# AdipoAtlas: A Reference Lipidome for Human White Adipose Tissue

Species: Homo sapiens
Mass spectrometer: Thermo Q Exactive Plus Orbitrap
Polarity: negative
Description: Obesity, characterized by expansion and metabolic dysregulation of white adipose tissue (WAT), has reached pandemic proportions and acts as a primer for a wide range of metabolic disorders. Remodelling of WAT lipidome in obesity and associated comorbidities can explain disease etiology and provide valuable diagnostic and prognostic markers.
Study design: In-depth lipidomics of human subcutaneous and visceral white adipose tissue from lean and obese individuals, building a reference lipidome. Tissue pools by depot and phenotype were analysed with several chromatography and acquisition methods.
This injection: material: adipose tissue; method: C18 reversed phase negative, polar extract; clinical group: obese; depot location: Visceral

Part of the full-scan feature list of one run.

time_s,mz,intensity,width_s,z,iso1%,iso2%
31,146.938,6.2e7,2,1,2,1
31,190.928,5.4e7,2,1,3,1
31,336.859,5.0e7,2,1,4,5
31,102.949,2.6e7,2,1,1,-
31,308.864,1.5e7,2,1,3,5
31,334.863,6.7e6,2,1,4,4
31,482.788,6.4e6,2,1,11,17
31,307.856,5.8e6,3,1,2,9
31,554.718,3.9e6,3,1,13,15
31,144.943,3.9e6,2,-,-,-
31,335.862,3.6e6,2,-,-,-
31,188.933,3.5e6,2,1,3,7
31,408.788,3.3e6,2,1,7,12
31,262.858,3.0e6,2,-,-,-
31,326.830,2.5e6,4,1,3,30
31,306.868,1.9e6,2,-,-,-
31,145.942,1.8e6,3,1,6,80
31,353.849,1.7e6,2,1,6,-
31,189.931,1.6e6,3,1,9,78
31,100.953,1.5e6,2,-,-,-
31,231.931,1.5e6,3,1,4,28
31,292.869,1.3e6,2,-,-,-
31,424.783,1.3e6,2,-,-,-
31,184.007,1.3e6,2,-,-,-
31,180.899,1.3e6,10,-,-,-
31,480.793,1.2e6,2,-,-,-
31,396.788,1.2e6,2,-,-,-
31,337.859,1.2e6,2,-,-,-
31,235.926,6.8e6,5,1,5,1
31,249.978,2.1e6,4,1,6,-
32,206.972,4.2e6,8,1,5,2
33,178.978,6.3e6,20,1,3,-
39,212.075,1.6e6,15,-,-,-
47,132.868,1.6e6,2,-,-,-
49,174.956,1.9e6,21,1,4,1
53,134.865,2.5e6,12,-,-,-
54,112.985,1.6e7,2,-,-,-
54,132.868,3.2e6,3,-,-,-
54,102.957,1.9e6,2,-,-,-
55,180.973,2.7e6,3,-,-,-
55,212.075,1.5e6,4,-,-,-
57,132.868,2.7e6,9,-,-,-
57,135.031,2.0e6,3,1,5,-
58,112.985,5.9e7,5,1,0,1
58,316.948,1.5e7,4,1,6,2
58,102.957,7.6e6,5,1,1,38
58,306.919,5.9e6,5,1,5,32
58,238.931,5.4e6,5,1,3,30
58,374.906,3.6e6,5,1,7,33
58,442.894,3.4e6,4,1,6,28
58,510.881,2.5e6,5,1,8,30
58,129.976,2.0e6,6,-,-,-
58,578.869,1.9e6,5,1,10,28
58,296.890,1.5e6,4,1,4,61
59,248.960,2.0e7,7,1,4,2
59,384.935,9.2e6,5,1,6,2
59,180.973,7.5e6,6,1,4,1
59,452.922,7.4e6,5,1,8,3
59,520.910,4.6e6,6,1,10,4
59,588.897,2.9e6,7,1,10,3
59,155.874,2.5e6,7,-,-,-
59,113.989,1.3e6,8,-,-,-
59,656.885,1.3e6,8,1,14,5
59,112.985,5.5e7,4,1,0,1
60,135.031,2.1e6,8,1,5,17
60,109.006,1.7e6,9,1,3,-
63,112.985,3.3e7,2,-,-,-
63,212.075,1.6e6,35,-,-,-
66,173.082,1.2e6,12,1,8,-
68,143.004,2.4e6,12,1,6,-
68,220.011,1.5e6,8,1,7,10
70,274.065,1.6e6,9,1,14,5
72,112.040,1.3e6,20,1,6,-
73,178.978,1.8e6,5,-,-,-
77,145.087,1.7e6,8,1,8,-
81,242.176,1.7e6,10,-,-,-
84,203.065,2.9e6,10,-,-,-
88,206.973,1.5e6,18,-,-,-
92,206.973,1.5e6,5,-,-,-
92,221.082,1.4e6,14,-,-,-
94,174.956,2.1e6,25,-,-,-
94,116.928,1.6e6,3,-,-,-
97,206.973,1.6e6,10,1,5,-
97,178.978,3.0e6,103,1,3,2
98,116.928,1.6e6,10,-,-,-
106,116.928,1.6e6,3,-,-,-
106,206.973,1.4e6,25,-,-,-
112,116.928,1.5e6,64,-,-,-
128,212.075,1.3e6,50,-,-,-
131,293.176,1.4e7,13,1,19,1
139,239.129,1.3e6,13,1,14,-
140,206.973,1.3e6,18,-,-,-
147,132.868,1.3e6,67,-,-,-
149,212.075,1.3e6,6,-,-,-
162,212.075,1.4e6,25,-,-,-
163,132.868,1.3e6,5,-,-,-
170,132.868,1.3e6,20,-,-,-
174,265.148,4.5e6,13,1,12,4
178,178.978,1.8e6,2,-,-,-
179,112.986,1.2e6,3,-,-,-
183,212.075,1.3e6,2,-,-,-
184,178.978,1.7e6,13,-,-,-
185,212.075,1.3e6,9,-,-,-
190,132.868,1.3e6,5,-,-,-
192,132.868,1.2e6,3,-,-,-
193,112.986,1.4e6,7,-,-,-
200,112.986,1.5e6,7,-,-,-
203,132.868,1.2e6,4,-,-,-
209,178.978,1.8e6,176,-,-,-
214,112.986,1.4e6,3,-,-,-
215,174.956,2.6e6,123,-,-,-
215,212.075,1.3e6,25,-,-,-
216,112.986,1.4e6,2,-,-,-
217,311.169,1.4e6,17,1,17,4
217,132.868,1.3e6,13,-,-,-
218,112.986,1.5e6,3,-,-,-
219,132.868,1.4e6,6,-,-,-
220,112.986,1.5e6,3,-,-,-
226,132.868,1.3e6,2,-,-,-
227,132.868,1.3e6,12,-,-,-
229,112.986,1.6e6,7,-,-,-
233,212.075,1.3e6,5,-,-,-
235,212.075,1.3e6,2,-,-,-
236,112.986,1.7e6,10,-,-,-
238,112.986,1.6e6,3,-,-,-
238,212.075,1.4e6,6,-,-,-
242,174.956,2.8e6,25,-,-,-
242,112.986,1.7e6,5,-,-,-
245,212.075,1.3e6,5,-,-,-
247,174.956,2.8e6,5,-,-,-
248,132.868,1.3e6,3,-,-,-
251,212.075,1.3e6,4,-,-,-
253,212.075,1.2e6,4,-,-,-
257,132.868,1.2e6,4,-,-,-
260,132.868,1.4e6,6,-,-,-
263,212.075,1.3e6,7,-,-,-
264,112.986,1.7e6,3,-,-,-
267,112.986,1.8e6,10,-,-,-
267,325.184,1.5e6,16,1,18,5
270,112.986,1.8e6,6,-,-,-
270,212.075,1.4e6,4,-,-,-
272,174.956,2.9e6,26,-,-,-
273,112.986,1.8e6,3,-,-,-
274,212.075,1.4e6,4,-,-,-
275,293.179,1.2e6,12,1,15,5
281,112.985,1.8e6,4,-,-,-
281,212.075,1.4e6,18,-,-,-
283,132.868,1.4e6,3,-,-,-
284,132.868,1.4e6,5,-,-,-
289,112.986,1.9e6,3,-,-,-
289,132.868,1.4e6,9,-,-,-
295,112.986,2.0e6,3,-,-,-
295,212.075,1.4e6,8,-,-,-
298,174.956,2.9e6,21,-,-,-
298,112.985,2.0e6,7,-,-,-
303,212.075,1.3e6,5,-,-,-
307,132.868,1.4e6,6,-,-,-
313,174.956,2.9e6,15,-,-,-
313,564.331,1.1e6,13,1,29,5
314,112.985,2.0e6,7,-,-,-
316,212.075,1.3e6,3,-,-,-
318,132.868,1.6e6,7,-,-,-
319,212.075,1.3e6,3,-,-,-
320,174.956,3.0e6,15,-,-,-
324,132.868,1.5e6,2,-,-,-
327,132.868,1.5e6,3,-,-,-
327,212.075,1.4e6,7,-,-,-
328,212.075,1.3e6,4,-,-,-
335,112.986,2.1e6,3,-,-,-
336,174.956,3.0e6,9,-,-,-
337,212.075,1.4e6,7,-,-,-
338,112.986,2.1e6,4,-,-,-
338,132.868,1.6e6,8,-,-,-
342,132.868,1.5e6,2,-,-,-
343,132.868,1.5e6,7,-,-,-
346,212.075,1.4e6,6,-,-,-
347,212.075,1.4e6,3,-,-,-
352,112.986,2.0e6,3,-,-,-
353,212.075,1.4e6,5,-,-,-
356,212.075,1.4e6,3,-,-,-
357,174.956,3.0e6,16,-,-,-
360,112.985,2.2e6,10,-,-,-
362,212.075,1.4e6,6,-,-,-
367,112.985,2.1e6,3,-,-,-
367,112.986,2.2e6,5,-,-,-
368,212.075,1.5e6,3,-,-,-
369,112.985,2.1e6,4,-,-,-
374,132.868,1.6e6,5,-,-,-
375,212.075,1.4e6,7,-,-,-
377,540.331,4.3e6,15,-,-,-
377,132.868,1.6e6,3,-,-,-
379,212.075,1.4e6,2,-,-,-
381,541.334,1.2e6,14,1,16,2
381,212.075,1.2e6,2,-,-,-
383,112.985,2.1e6,12,-,-,-
383,132.868,1.6e6,5,-,-,-
385,212.075,1.4e6,4,-,-,-
386,132.868,1.7e6,11,-,-,-
387,212.075,1.3e6,3,-,-,-
389,132.868,1.6e6,4,-,-,-
